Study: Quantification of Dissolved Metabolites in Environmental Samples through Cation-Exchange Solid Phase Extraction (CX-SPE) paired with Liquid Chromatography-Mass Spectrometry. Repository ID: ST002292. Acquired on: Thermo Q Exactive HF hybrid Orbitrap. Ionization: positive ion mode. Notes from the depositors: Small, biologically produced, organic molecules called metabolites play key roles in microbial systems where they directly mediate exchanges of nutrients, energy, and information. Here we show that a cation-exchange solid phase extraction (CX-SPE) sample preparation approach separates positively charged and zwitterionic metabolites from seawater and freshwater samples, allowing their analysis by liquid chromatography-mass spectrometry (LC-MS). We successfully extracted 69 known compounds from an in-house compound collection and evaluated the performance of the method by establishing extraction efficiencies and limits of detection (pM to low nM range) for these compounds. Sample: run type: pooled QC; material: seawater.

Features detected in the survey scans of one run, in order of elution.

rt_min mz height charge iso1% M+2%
5.72 403.222 2.1e4 - - -
5.74 365.208 1.3e5 - - -
5.74 84.064 8.4e4 - - -
5.74 384.222 8.1e4 - - -
5.74 335.029 4.5e4 - - -
5.74 158.081 3.7e4 - - -
5.74 362.900 3.3e4 - - -
5.74 144.102 2.7e4 - - -
5.74 120.066 2.3e4 - - -
5.74 344.228 2.0e4 - - -
5.75 262.144 5.6e4 - - -
5.75 382.110 3.5e4 - - -
5.75 785.075 2.6e4 - - -
5.75 370.186 2.6e4 - - -
5.75 211.932 2.5e4 - - -
5.75 252.138 2.4e4 - - -
5.75 410.184 2.4e4 - - -
5.75 86.097 2.3e4 - - -
5.75 132.056 2.1e4 - - -
5.75 370.234 1.9e4 - - -
5.77 292.015 4.5e4 - - -
5.77 226.108 3.7e4 - - -
5.77 573.988 3.3e4 - - -
5.77 244.064 2.5e4 - - -
5.77 258.169 2.2e4 - - -
5.77 452.322 1.9e4 - - -
5.77 279.160 1.7e4 - - -
5.79 615.121 1.1e5 - - -
5.79 237.087 4.2e4 - - -
5.79 412.993 3.6e4 - - -
5.79 337.184 3.3e4 - - -
5.79 108.081 2.5e4 - - -
5.79 321.051 2.2e4 - - -
5.80 268.015 1.1e5 - - -
5.80 192.945 9.7e4 - - -
5.80 144.077 6.9e4 - - -
5.80 65.027 5.7e4 - - -
5.80 277.923 5.6e4 - - -
5.80 212.901 5.1e4 - - -
5.80 680.996 3.6e4 - - -
5.80 427.109 3.1e4 - - -
5.80 182.118 2.4e4 - - -
5.80 328.202 2.4e4 - - -
5.80 225.123 2.3e4 - - -
5.80 172.097 2.1e4 - - -
5.80 240.123 1.8e4 - - -
5.82 124.040 8.9e4 - - -
5.82 380.174 8.1e4 - - -
5.82 148.994 5.6e4 - - -
5.82 700.099 5.3e4 - - -
5.82 189.020 3.1e4 - - -
5.82 227.184 3.0e4 - - -
5.82 392.192 2.9e4 - - -
5.82 141.510 2.5e4 - - -
5.82 509.577 2.5e4 - - -
5.82 256.264 2.4e4 - - -
5.82 515.414 2.0e4 - - -
5.82 385.197 1.9e4 - - -
5.82 202.108 1.8e4 - - -
5.82 234.186 1.8e4 - - -
5.82 118.069 1.7e4 - - -
5.83 158.097 2.8e4 - - -
5.83 244.118 2.7e4 - - -
5.83 224.100 2.7e4 - - -
5.83 227.575 2.5e4 - - -
5.83 150.092 2.4e4 - - -
5.83 149.060 2.4e4 - - -
5.83 318.301 2.3e4 - - -
5.83 283.166 2.3e4 - - -
5.83 194.129 1.8e4 - - -
5.85 422.185 1.0e5 - - -
5.85 103.055 7.6e4 - - -
5.85 105.034 2.8e4 - - -
5.85 512.504 2.5e4 - - -
5.85 533.350 2.2e4 - - -
5.85 61.062 2.0e4 - - -
5.85 100.087 1.8e4 - - -
5.86 127.050 1.1e5 - - -
5.86 181.102 7.0e4 - - -
5.86 366.211 3.2e4 - - -
5.86 302.223 3.2e4 - - -
5.86 107.071 3.1e4 - - -
5.86 173.131 3.0e4 - - -
5.86 123.081 3.0e4 - - -
5.86 198.149 3.0e4 - - -
5.86 314.180 2.5e4 - - -
5.86 147.984 2.0e4 - - -
5.86 126.055 1.7e4 - - -
5.88 127.125 6.6e4 - - -
5.88 154.098 2.8e4 - - -
5.88 151.092 2.4e4 - - -
5.89 119.061 6.5e4 - - -
5.89 135.097 6.1e4 - - -
5.89 93.035 2.9e4 - - -
5.89 201.132 2.8e4 - - -
5.89 398.265 2.7e4 - - -
5.89 436.343 2.5e4 - - -
5.89 91.042 2.4e4 - - -
5.92 179.118 2.7e4 - - -
5.92 153.066 2.2e4 - - -
5.92 493.328 2.2e4 - - -
5.94 157.134 2.7e4 - - -
5.94 167.045 2.4e4 - - -
5.94 173.071 1.9e4 - - -
5.95 140.639 4.2e4 - - -
5.95 141.510 4.0e4 - - -
5.95 109.102 2.9e4 - - -
5.95 103.956 2.4e4 - - -
5.95 154.086 1.8e4 - - -
5.97 286.249 4.2e4 - - -
5.97 172.153 3.4e4 - - -
5.97 128.107 2.9e4 - - -
5.97 198.113 2.7e4 - - -
5.97 151.033 2.2e4 - - -
5.97 153.103 2.1e4 - - -
5.97 182.081 1.9e4 - - -
5.98 201.137 1.0e5 - - -
5.98 474.269 5.0e4 - - -
5.98 100.087 3.2e4 - - -
5.98 288.207 2.9e4 - - -
5.98 227.573 2.9e4 - - -
5.98 142.123 2.8e4 - - -
5.98 708.513 2.6e4 - - -
5.98 209.013 2.6e4 - - -
5.98 146.081 2.5e4 - - -
5.98 359.136 2.4e4 - - -
5.98 121.076 2.3e4 - - -
5.98 218.212 2.1e4 - - -
5.98 132.056 2.1e4 - - -
6.00 315.218 3.2e4 - - -
6.00 475.298 3.1e4 - - -
6.00 144.102 2.7e4 - - -
6.00 96.077 2.7e4 - - -
6.00 216.095 2.6e4 - - -
6.00 146.118 2.6e4 - - -
6.00 204.124 2.3e4 - - -
6.00 168.066 2.1e4 - - -
6.00 273.146 2.0e4 - - -
6.00 140.951 1.8e4 - - -
6.01 79.042 4.5e4 - - -
6.01 178.987 3.6e4 - - -
6.01 61.062 2.4e4 - - -
6.01 422.203 2.0e4 - - -
6.03 210.134 3.1e4 - - -
6.03 78.035 3.0e4 - - -
6.03 182.103 2.4e4 - - -
6.03 385.197 2.1e4 - - -
6.05 163.056 3.8e4 - - -
6.05 170.118 2.8e4 - - -
6.05 108.081 2.1e4 - - -
6.05 140.071 2.0e4 - - -
6.05 131.118 2.0e4 - - -
6.05 224.092 1.9e4 - - -
6.06 148.048 8.1e4 - - -
6.06 196.109 7.5e4 - - -
6.06 91.051 5.5e4 - - -
6.06 540.536 2.8e4 - - -
6.06 411.261 2.7e4 - - -
6.06 464.993 2.5e4 - - -
6.06 308.197 2.4e4 - - -
6.06 67.030 2.3e4 - - -
6.06 371.093 2.0e4 - - -
6.06 493.327 2.0e4 - - -
6.06 406.204 1.9e4 - - -
6.08 398.126 2.9e4 - - -
6.08 189.066 2.6e4 - - -
6.08 88.051 2.1e4 - - -
6.08 136.076 1.9e4 - - -
6.08 401.208 1.8e4 - - -
6.09 277.155 2.5e4 - - -
6.09 240.123 2.0e4 - - -
6.11 251.125 6.4e4 - - -
6.11 79.042 4.1e4 - - -
6.11 337.154 3.7e4 - - -
6.11 318.300 2.0e4 - - -
6.13 163.050 7.5e4 - - -
6.13 121.029 3.1e4 - - -
6.13 680.481 2.9e4 - - -
6.13 294.952 2.6e4 - - -
6.13 153.102 2.3e4 - - -
6.13 316.322 2.3e4 - - -
6.13 324.077 2.2e4 - - -
6.13 255.207 2.2e4 - - -
6.13 144.087 2.1e4 - - -
6.13 167.045 2.1e4 - - -
6.14 343.296 7.9e4 - - -
6.14 108.056 3.5e4 - - -
6.14 397.398 2.1e4 - - -
6.14 108.069 2.0e4 - - -
6.14 105.074 1.8e4 - - -
6.14 151.012 1.8e4 - - -
6.14 258.169 1.8e4 - - -
6.14 180.113 1.8e4 - - -
6.14 94.053 1.8e4 - - -
6.16 229.199 3.2e4 - - -
6.16 162.055 3.0e4 - - -
6.16 88.022 2.0e4 - - -
6.17 302.244 5.4e4 - - -
6.17 222.113 3.9e4 - - -
6.17 313.997 3.1e4 - - -
